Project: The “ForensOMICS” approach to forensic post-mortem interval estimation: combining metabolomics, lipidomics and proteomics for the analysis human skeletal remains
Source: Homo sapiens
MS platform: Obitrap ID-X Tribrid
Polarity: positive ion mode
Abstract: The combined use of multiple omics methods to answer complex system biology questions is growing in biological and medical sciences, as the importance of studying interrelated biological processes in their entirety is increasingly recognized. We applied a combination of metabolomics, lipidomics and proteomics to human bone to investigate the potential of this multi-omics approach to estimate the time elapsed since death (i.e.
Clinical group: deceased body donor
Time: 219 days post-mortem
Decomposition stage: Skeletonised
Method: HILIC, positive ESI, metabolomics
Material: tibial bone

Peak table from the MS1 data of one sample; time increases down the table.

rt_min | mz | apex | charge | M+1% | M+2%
7.73 | 550.2492 | 2.4e5 | 1 | 29 | -
7.74 | 800.5582 | 3.6e4 | - | - | -
7.75 | 210.1230 | 1.4e5 | - | - | -
7.75 | 173.4599 | 1.2e5 | - | - | -
7.76 | 144.1013 | 3.8e4 | - | - | -
7.76 | 607.7618 | 3.7e4 | - | - | -
7.77 | 328.2319 | 1.6e5 | - | - | -
7.77 | 141.0653 | 1.5e5 | - | - | -
7.77 | 533.7166 | 1.2e5 | 3 | 65 | -
7.77 | 192.1012 | 9.8e4 | - | - | -
7.77 | 593.0866 | 7.8e4 | - | - | -
7.77 | 901.6234 | 7.6e4 | - | - | -
7.77 | 666.4662 | 7.1e4 | - | - | -
7.77 | 489.3130 | 6.7e4 | - | - | -
7.77 | 548.3627 | 6.6e4 | - | - | -
7.77 | 297.1911 | 5.9e4 | - | - | -
7.77 | 651.9837 | 5.4e4 | - | - | -
7.77 | 568.4766 | 5.2e4 | - | - | -
7.77 | 538.3436 | 5.1e4 | - | - | -
7.77 | 666.4203 | 5.0e4 | - | - | -
7.77 | 888.1075 | 4.4e4 | - | - | -
7.77 | 865.5946 | 4.3e4 | 2 | 123 | -
7.77 | 842.0228 | 4.2e4 | - | - | -
7.77 | 481.2609 | 4.1e4 | - | - | -
7.77 | 592.3885 | 4.1e4 | - | - | -
7.77 | 332.3302 | 4.0e4 | - | - | -
7.77 | 519.0411 | 3.9e4 | - | - | -
7.77 | 541.4173 | 3.9e4 | - | - | -
7.77 | 640.4017 | 3.8e4 | 3 | 144 | -
7.77 | 773.6151 | 3.8e4 | - | - | -
7.77 | 392.3732 | 3.7e4 | - | - | -
7.77 | 423.7760 | 3.6e4 | - | - | -
7.78 | 583.4080 | 4.1e4 | - | - | -
7.78 | 480.4248 | 4.0e4 | - | - | -
7.78 | 157.0966 | 3.8e4 | - | - | -
7.80 | 721.5047 | 6.7e4 | - | - | -
7.80 | 158.1170 | 4.9e4 | - | - | -
7.80 | 255.1921 | 4.9e4 | - | - | -
7.80 | 483.8771 | 4.4e4 | - | - | -
7.80 | 494.3179 | 4.4e4 | - | - | -
7.80 | 567.6943 | 4.4e4 | - | - | -
7.80 | 298.1852 | 4.2e4 | - | - | -
7.80 | 580.9294 | 3.8e4 | - | - | -
7.80 | 612.4248 | 3.8e4 | - | - | -
7.80 | 622.4394 | 3.6e4 | - | - | -
7.82 | 200.1023 | 6.3e4 | - | - | -
7.83 | 281.9036 | 4.2e4 | - | - | -
7.86 | 184.1074 | 4.4e4 | - | - | -
7.91 | 313.1496 | 7.2e4 | - | - | -
7.93 | 285.0461 | 1.1e5 | - | - | -
7.93 | 147.0759 | 5.1e4 | - | - | -
7.93 | 342.0436 | 4.6e4 | - | - | -
7.93 | 290.0015 | 4.2e4 | - | - | -
7.94 | 713.0648 | 1.3e5 | - | - | -
7.94 | 340.0466 | 9.9e4 | - | - | -
7.94 | 287.0432 | 6.7e4 | - | - | -
7.94 | 283.0491 | 6.5e4 | - | - | -
7.94 | 142.0970 | 4.8e4 | - | - | -
7.94 | 349.1826 | 4.6e4 | - | - | -
7.94 | 446.0528 | 4.5e4 | - | - | -
7.94 | 338.0492 | 1.3e5 | - | - | -
7.94 | 715.0618 | 1.0e5 | - | - | -
7.94 | 711.0678 | 9.2e4 | - | - | -
7.94 | 336.0522 | 8.6e4 | - | - | -
7.94 | 709.0704 | 6.0e4 | - | - | -
7.94 | 717.0591 | 5.7e4 | - | - | -
7.94 | 391.0531 | 5.6e4 | - | - | -
7.94 | 444.0559 | 5.2e4 | - | - | -
7.94 | 499.0559 | 4.6e4 | - | - | -
7.94 | 177.0429 | 4.1e4 | - | - | -
7.94 | 343.0049 | 4.1e4 | - | - | -
7.94 | 448.0500 | 3.8e4 | - | - | -
7.96 | 159.1236 | 2.8e5 | - | - | -
7.96 | 186.1119 | 6.2e4 | - | - | -
7.96 | 200.1275 | 4.5e4 | - | - | -
7.97 | 157.1079 | 9.6e4 | - | - | -
7.97 | 221.0914 | 4.0e4 | - | - | -
7.98 | 229.1540 | 4.0e4 | - | - | -
8.00 | 708.5097 | 6.1e4 | 1 | 43 | -
8.00 | 240.1798 | 5.8e4 | - | - | -
8.00 | 196.1187 | 4.5e4 | - | - | -
8.04 | 126.0545 | 2.0e5 | - | - | -
8.04 | 303.8828 | 8.1e4 | - | - | -
8.04 | 123.0548 | 6.9e4 | - | - | -
8.04 | 306.8912 | 6.5e4 | - | - | -
8.04 | 140.0813 | 6.2e4 | - | - | -
8.04 | 721.5046 | 5.8e4 | - | - | -
8.04 | 491.8746 | 5.4e4 | - | - | -
8.04 | 858.5995 | 4.5e4 | - | - | -
8.04 | 521.7709 | 4.0e4 | - | - | -
8.07 | 136.9937 | 8.9e4 | - | - | -
8.08 | 258.8984 | 5.1e4 | - | - | -
8.09 | 585.2866 | 8.8e4 | 1 | 23 | -
8.09 | 625.9177 | 8.7e4 | 2 | 69 | -
8.09 | 768.4606 | 6.0e4 | 2 | 127 | -
8.09 | 724.9364 | 4.9e4 | - | - | -
8.10 | 409.1828 | 2.4e5 | - | - | -
8.10 | 453.2088 | 2.4e5 | 1 | 18 | -
8.10 | 365.1568 | 2.1e5 | 1 | 20 | -
8.10 | 497.2349 | 1.9e5 | 1 | 17 | -
8.10 | 132.1014 | 1.8e5 | - | - | -
8.10 | 321.1301 | 1.6e5 | - | - | -
8.10 | 541.2606 | 1.4e5 | - | - | -
8.10 | 702.4212 | 1.3e5 | - | - | -
8.10 | 277.1039 | 1.1e5 | - | - | -
8.10 | 746.4472 | 1.1e5 | 1 | 34 | -
8.10 | 636.3827 | 1.0e5 | - | - | -
8.10 | 648.4325 | 9.9e4 | - | - | -
8.10 | 358.8340 | 9.5e4 | - | - | -
8.10 | 614.3693 | 9.4e4 | 2 | 58 | -
8.10 | 658.3957 | 9.4e4 | 2 | 68 | -
8.10 | 713.9701 | 9.2e4 | 2 | 89 | -
8.10 | 691.9571 | 8.8e4 | 2 | 83 | -
8.10 | 190.9113 | 8.1e4 | - | - | -
8.10 | 603.9049 | 8.1e4 | - | - | -
8.10 | 790.4736 | 7.9e4 | 2 | 65 | -
8.10 | 736.4850 | 7.7e4 | 2 | 69 | -
8.10 | 592.3568 | 7.0e4 | - | - | -
8.10 | 158.1170 | 6.8e4 | - | - | -
8.10 | 666.3922 | 6.8e4 | 2 | 61 | -
8.10 | 680.9106 | 6.8e4 | 2 | 53 | -
8.10 | 761.3904 | 6.6e4 | - | - | -
8.10 | 629.3126 | 6.5e4 | 1 | 51 | -
8.10 | 757.9962 | 6.5e4 | - | - | -
8.10 | 559.8786 | 6.4e4 | - | - | -
8.10 | 570.3434 | 6.3e4 | - | - | -
8.10 | 812.4863 | 6.1e4 | 2 | 74 | -
8.10 | 710.4182 | 6.0e4 | 2 | 49 | -
8.10 | 594.7432 | 5.9e4 | - | - | -
8.10 | 276.8706 | 5.8e4 | - | - | -
8.10 | 537.8657 | 5.5e4 | 2 | 60 | -
8.10 | 835.0014 | 5.5e4 | - | - | -
8.10 | 600.3538 | 5.2e4 | - | - | -
8.10 | 678.7041 | 5.2e4 | - | - | -
8.10 | 280.8176 | 5.2e4 | - | - | -
8.10 | 699.9544 | 5.0e4 | 2 | 61 | -
8.10 | 644.3793 | 5.0e4 | 2 | 56 | -
8.10 | 336.8428 | 4.9e4 | - | - | -
8.10 | 810.0192 | 4.9e4 | - | - | -
8.10 | 578.3400 | 4.9e4 | - | - | -
8.10 | 677.9416 | 4.9e4 | 2 | 64 | -
8.10 | 545.8630 | 4.8e4 | - | - | -
8.10 | 567.8762 | 4.7e4 | - | - | -
8.10 | 717.3647 | 4.7e4 | - | - | -
8.10 | 743.9807 | 4.3e4 | - | - | -
8.10 | 548.3302 | 4.3e4 | - | - | -
8.10 | 686.3468 | 3.9e4 | - | - | -
8.10 | 925.6191 | 3.8e4 | - | - | -
8.10 | 969.6456 | 3.7e4 | - | - | -
8.10 | 802.0217 | 3.7e4 | 1 | 75 | -
8.10 | 547.3580 | 3.6e4 | - | - | -
8.10 | 598.2946 | 3.6e4 | - | - | -
8.11 | 128.0814 | 2.9e5 | - | - | -
8.11 | 526.7558 | 1.9e5 | - | - | -
8.11 | 442.7952 | 1.4e5 | - | - | -
8.11 | 166.0857 | 1.3e5 | - | - | -
8.11 | 778.6389 | 9.1e4 | - | - | -
8.11 | 581.8918 | 8.6e4 | - | - | -
8.11 | 120.0803 | 7.7e4 | - | - | -
8.11 | 669.9443 | 7.3e4 | 1 | 37 | -
8.11 | 702.9234 | 5.1e4 | - | - | -
8.11 | 655.9285 | 5.1e4 | 2 | 65 | -
8.11 | 622.3661 | 4.1e4 | - | - | -
8.11 | 146.1049 | 3.8e4 | - | - | -
8.11 | 633.9154 | 3.8e4 | 2 | 99 | -
8.11 | 846.6254 | 3.7e4 | - | - | -
8.11 | 649.6964 | 3.6e4 | - | - | -
8.12 | 544.7280 | 2.2e5 | - | - | -
8.12 | 460.7675 | 1.4e5 | - | - | -
8.12 | 710.6518 | 1.4e5 | - | - | -
8.12 | 208.8834 | 1.3e5 | - | - | -
8.12 | 794.6126 | 1.2e5 | - | - | -
8.12 | 694.6780 | 1.1e5 | - | - | -
8.12 | 610.7168 | 1.0e5 | - | - | -
8.12 | 528.7543 | 9.3e4 | - | - | -
8.12 | 796.6110 | 8.5e4 | - | - | -
8.12 | 712.6504 | 7.8e4 | - | - | -
8.12 | 696.6765 | 7.8e4 | - | - | -
8.12 | 374.8083 | 7.3e4 | - | - | -
8.12 | 628.6890 | 7.1e4 | - | - | -
8.12 | 862.6000 | 6.6e4 | - | - | -
8.12 | 864.5979 | 6.2e4 | - | - | -
8.12 | 780.6372 | 5.7e4 | - | - | -
8.12 | 612.7152 | 5.5e4 | - | - | -
8.12 | 780.0094 | 5.0e4 | 2 | 99 | -
8.12 | 946.5618 | 4.9e4 | - | - | -
8.12 | 611.9022 | 4.9e4 | - | - | -
8.12 | 948.5595 | 4.6e4 | - | - | -
8.12 | 546.7264 | 4.5e4 | - | - | -
8.12 | 532.7010 | 4.2e4 | - | - | -
8.12 | 481.7742 | 4.1e4 | - | - | -
8.13 | 458.7692 | 2.7e5 | - | - | -
8.13 | 626.6906 | 1.2e5 | - | - | -
8.13 | 880.5716 | 6.8e4 | - | - | -
8.13 | 878.5736 | 6.7e4 | - | - | -
8.13 | 964.5336 | 5.3e4 | - | - | -
8.14 | 647.9312 | 7.6e4 | 1 | 46 | -
8.14 | 724.4349 | 6.9e4 | 1 | 57 | -
8.14 | 124.9222 | 6.8e4 | - | - | -
8.14 | 397.8132 | 6.0e4 | - | - | -
8.14 | 178.0857 | 4.5e4 | - | - | -
8.14 | 241.9973 | 4.1e4 | - | - | -
8.15 | 118.0858 | 2.3e5 | - | - | -
8.15 | 313.8515 | 1.3e5 | - | - | -
8.15 | 233.0778 | 1.3e5 | - | - | -
8.15 | 183.0524 | 6.1e4 | - | - | -
8.15 | 670.4461 | 6.0e4 | - | - | -
8.15 | 758.4976 | 5.3e4 | 2 | 75 | -
8.15 | 746.9498 | 5.2e4 | - | - | -
8.15 | 721.9680 | 4.1e4 | - | - | -
8.15 | 834.5003 | 3.6e4 | - | - | -
8.15 | 589.8892 | 3.6e4 | 2 | 79 | -
8.15 | 570.8450 | 3.6e4 | - | - | -
8.16 | 680.4086 | 8.3e4 | - | - | -
8.16 | 354.8159 | 6.2e4 | - | - | -
8.16 | 514.7400 | 4.2e4 | - | - | -
8.16 | 444.7936 | 3.9e4 | - | - | -
8.17 | 274.8725 | 2.7e5 | - | - | -
8.17 | 735.9832 | 9.0e4 | - | - | -
8.17 | 636.8844 | 7.5e4 | 2 | 56 | -
8.17 | 173.4605 | 7.2e4 | - | - | -
8.17 | 510.7821 | 6.6e4 | - | - | -
8.17 | 673.3384 | 6.4e4 | - | - | -
8.17 | 802.5238 | 5.6e4 | - | - | -
8.17 | 283.1871 | 5.4e4 | - | - | -
8.17 | 769.4624 | 5.2e4 | - | - | -
8.17 | 205.0965 | 5.1e4 | - | - | -
8.17 | 410.1861 | 4.9e4 | - | - | -
8.17 | 592.8584 | 4.7e4 | - | - | -
8.17 | 752.3855 | 4.7e4 | - | - | -
8.17 | 688.4060 | 4.5e4 | 2 | 85 | -
8.17 | 270.8543 | 4.3e4 | - | - | -
8.17 | 762.6651 | 4.3e4 | - | - | -
8.17 | 604.4069 | 4.2e4 | 2 | 91 | -
8.17 | 526.3179 | 4.2e4 | - | - | -
8.17 | 703.4242 | 4.2e4 | - | - | -
8.17 | 881.5918 | 4.1e4 | - | - | -
8.17 | 232.8100 | 3.7e4 | - | - | -
8.17 | 512.7808 | 3.7e4 | - | - | -
8.18 | 188.0700 | 5.7e4 | - | - | -
8.18 | 401.7901 | 3.6e4 | - | - | -
8.19 | 426.8212 | 5.6e4 | - | - | -
8.19 | 264.8437 | 5.1e4 | - | - | -
8.19 | 280.1049 | 3.6e4 | - | - | -
8.20 | 242.1491 | 7.9e4 | - | - | -
8.20 | 258.8986 | 6.0e4 | - | - | -
8.20 | 112.8953 | 5.5e4 | - | - | -
8.22 | 285.0839 | 4.5e4 | - | - | -
8.23 | 242.9247 | 6.0e4 | - | - | -
8.23 | 858.6003 | 3.7e4 | - | - | -
8.25 | 592.4178 | 4.7e4 | - | - | -
8.25 | 481.2396 | 3.6e4 | - | - | -
8.26 | 778.0442 | 7.1e4 | - | - | -
8.26 | 708.5098 | 5.9e4 | - | - | -
8.26 | 146.0920 | 4.2e4 | - | - | -
8.26 | 563.7359 | 4.0e4 | - | - | -
8.26 | 480.4249 | 3.8e4 | - | - | -
8.27 | 117.1382 | 1.3e5 | - | - | -
8.29 | 186.1231 | 6.0e4 | - | - | -
8.32 | 689.4902 | 1.9e5 | 2 | 72 | -
8.32 | 755.5292 | 1.3e5 | - | - | -
8.32 | 601.9397 | 1.1e5 | - | - | -
8.32 | 665.4178 | 1.0e5 | 2 | 60 | -
8.32 | 460.3110 | 9.7e4 | - | - | -
8.32 | 835.5841 | 9.3e4 | 1 | 51 | -
8.32 | 777.5423 | 8.1e4 | - | - | -
8.32 | 992.7437 | 7.6e4 | 1 | 49 | -
8.32 | 504.3369 | 6.8e4 | - | - | -
8.32 | 901.6234 | 6.6e4 | 2 | 61 | -
8.32 | 286.1753 | 6.5e4 | - | - | -
8.32 | 401.2614 | 6.4e4 | - | - | -
8.32 | 684.5603 | 6.0e4 | - | - | -
8.32 | 920.6858 | 5.1e4 | 1 | 45 | -
8.32 | 728.5865 | 4.9e4 | 1 | 54 | -
8.32 | 821.5683 | 4.9e4 | 2 | 102 | -
8.32 | 607.0934 | 4.9e4 | - | - | -
8.32 | 640.5342 | 4.7e4 | - | - | -
8.32 | 788.6074 | 4.6e4 | - | - | -
8.32 | 879.6097 | 4.6e4 | 2 | 106 | -
8.32 | 656.5289 | 4.3e4 | - | - | -
8.32 | 342.2120 | 4.3e4 | - | - | -
8.32 | 552.4824 | 4.0e4 | - | - | -
8.32 | 710.4471 | 3.9e4 | - | - | -
8.32 | 651.9847 | 3.9e4 | - | - | -
8.32 | 612.5033 | 3.8e4 | - | - | -
8.32 | 481.2611 | 3.8e4 | - | - | -
8.32 | 523.6685 | 3.7e4 | - | - | -
8.33 | 432.2795 | 2.9e5 | - | - | -
8.33 | 747.5321 | 2.7e5 | 1 | 39 | -
8.33 | 615.9553 | 2.6e5 | 2 | 44 | -
8.33 | 704.0077 | 2.6e5 | - | - | -
8.33 | 571.4275 | 2.5e5 | - | - | -
8.33 | 659.9816 | 2.5e5 | 2 | 45 | -
8.33 | 520.3315 | 2.5e5 | 1 | 22 | -
8.33 | 726.0208 | 2.5e5 | 2 | 48 | -
8.33 | 769.5452 | 2.4e5 | - | - | -
8.33 | 476.3056 | 2.4e5 | 1 | 30 | -
8.33 | 388.2538 | 2.4e5 | - | - | -
8.33 | 637.9684 | 2.3e5 | 2 | 57 | -
8.33 | 645.4641 | 1.8e5 | - | - | -
8.33 | 623.4510 | 1.7e5 | - | - | -
8.33 | 711.5032 | 1.5e5 | 2 | 96 | -
8.33 | 608.3837 | 1.5e5 | - | - | -
8.33 | 117.1382 | 1.5e5 | - | - | -
8.33 | 579.4248 | 1.5e5 | - | - | -
8.33 | 667.9791 | 1.4e5 | - | - | -
8.33 | 328.2321 | 1.4e5 | 1 | 15 | -
8.33 | 733.5166 | 1.2e5 | 2 | 95 | -
8.33 | 792.0599 | 1.2e5 | 2 | 79 | -
8.33 | 372.2589 | 1.2e5 | 1 | 27 | -
8.33 | 416.2849 | 1.1e5 | 1 | 22 | -
8.33 | 643.4046 | 1.0e5 | 1 | 36 | -
8.33 | 652.4099 | 9.9e4 | 1 | 33 | -
8.33 | 814.0730 | 9.5e4 | 2 | 70 | -
8.33 | 284.2059 | 8.8e4 | - | - | -
8.33 | 858.0990 | 8.7e4 | - | - | -
8.33 | 775.4832 | 8.7e4 | 2 | 57 | -
8.33 | 696.4359 | 7.9e4 | - | - | -
8.33 | 904.6905 | 7.8e4 | 1 | 59 | -
8.33 | 753.4695 | 7.2e4 | 2 | 110 | -
8.33 | 621.3914 | 7.0e4 | 1 | 32 | -
8.33 | 731.9585 | 7.0e4 | - | - | -
8.33 | 687.9327 | 6.9e4 | 2 | 68 | -
8.33 | 740.4621 | 6.1e4 | - | - | -
8.33 | 479.3084 | 5.7e4 | - | - | -
8.33 | 819.5088 | 5.7e4 | 2 | 58 | -
8.33 | 528.4052 | 5.7e4 | - | - | -
8.33 | 797.4952 | 5.7e4 | 2 | 61 | -
8.33 | 526.4303 | 5.5e4 | - | - | -
8.33 | 799.5555 | 4.8e4 | - | - | -
8.33 | 305.1564 | 4.8e4 | - | - | -
8.33 | 422.3836 | 4.5e4 | - | - | -
8.33 | 508.4558 | 4.2e4 | - | - | -
8.33 | 695.5085 | 4.2e4 | 2 | 89 | -
8.33 | 578.4124 | 4.2e4 | - | - | -
8.33 | 629.4693 | 4.2e4 | 2 | 67 | -
8.33 | 592.3888 | 3.9e4 | - | - | -
8.33 | 673.9961 | 3.9e4 | - | - | -
8.33 | 841.5218 | 3.7e4 | 2 | 110 | -
8.33 | 464.2984 | 3.7e4 | - | - | -
8.34 | 599.3785 | 5.8e4 | - | - | -
8.34 | 772.6122 | 5.4e4 | 1 | 40 | -
8.34 | 533.7167 | 5.2e4 | 3 | 101 | -
8.34 | 565.3601 | 3.9e4 | - | - | -
8.34 | 717.5217 | 3.9e4 | 2 | 76 | -
8.35 | 202.1544 | 1.1e5 | - | - | -
8.35 | 508.3244 | 6.1e4 | 3 | 144 | -
8.35 | 483.3756 | 4.9e4 | 2 | 90 | -
8.36 | 550.4178 | 4.7e4 | - | - | -
8.36 | 756.5326 | 4.3e4 | - | - | -
8.36 | 478.9741 | 3.9e4 | - | - | -
8.36 | 609.3863 | 3.8e4 | - | - | -
8.37 | 660.9850 | 4.0e4 | - | - | -
8.37 | 322.1209 | 3.7e4 | - | - | -
8.39 | 583.0739 | 4.3e4 | - | - | -
8.40 | 327.2004 | 8.0e4 | - | - | -
8.40 | 552.3501 | 6.5e4 | - | - | -
8.40 | 336.1369 | 5.2e4 | - | - | -
8.40 | 130.0857 | 4.9e4 | - | - | -
8.40 | 599.8803 | 4.8e4 | - | - | -
8.40 | 227.1746 | 4.2e4 | - | - | -
8.41 | 126.0545 | 2.2e5 | - | - | -
8.41 | 118.4500 | 1.6e5 | - | - | -
8.41 | 117.7231 | 1.5e5 | - | - | -
8.41 | 494.8099 | 1.0e5 | - | - | -
8.41 | 303.8829 | 5.4e4 | - | - | -
8.41 | 178.1220 | 5.1e4 | - | - | -
8.41 | 470.8103 | 5.0e4 | - | - | -
8.41 | 269.2099 | 4.6e4 | - | - | -
8.42 | 118.0970 | 1.3e5 | - | - | -
8.42 | 553.7237 | 3.7e4 | - | - | -
8.43 | 263.0077 | 7.7e4 | - | - | -
8.44 | 156.0415 | 2.3e5 | - | - | -
8.44 | 523.3344 | 6.8e4 | - | - | -
8.44 | 441.2084 | 8.1e4 | - | - | -
8.44 | 555.3528 | 5.7e4 | - | - | -
8.44 | 753.9718 | 4.8e4 | - | - | -
8.45 | 593.4407 | 2.8e5 | - | - | -
8.45 | 173.4600 | 2.5e5 | - | - | -
8.45 | 791.5582 | 2.0e5 | - | - | -
8.45 | 623.9529 | 1.8e5 | - | - | -
8.45 | 813.5712 | 1.4e5 | - | - | -
8.45 | 533.7155 | 1.2e5 | - | - | -
8.45 | 326.3770 | 1.2e5 | - | - | -
8.45 | 646.4672 | 1.1e5 | - | - | -
8.45 | 731.4576 | 1.1e5 | - | - | -
8.45 | 709.4438 | 1.1e5 | - | - | -
8.45 | 581.7015 | 1.1e5 | - | - | -
8.45 | 557.9136 | 1.0e5 | - | - | -
8.45 | 548.3916 | 9.8e4 | - | - | -
8.45 | 579.9266 | 9.5e4 | - | - | -
8.45 | 169.1693 | 9.3e4 | - | - | -
8.45 | 552.6852 | 9.0e4 | - | - | -
8.45 | 505.8903 | 8.6e4 | - | - | -
8.45 | 668.4806 | 8.4e4 | - | - | -
8.45 | 567.0259 | 8.3e4 | - | - | -
8.45 | 797.4958 | 8.0e4 | - | - | -
8.45 | 577.7423 | 7.9e4 | - | - | -
8.45 | 491.3731 | 7.9e4 | - | - | -
8.45 | 240.1798 | 7.8e4 | - | - | -
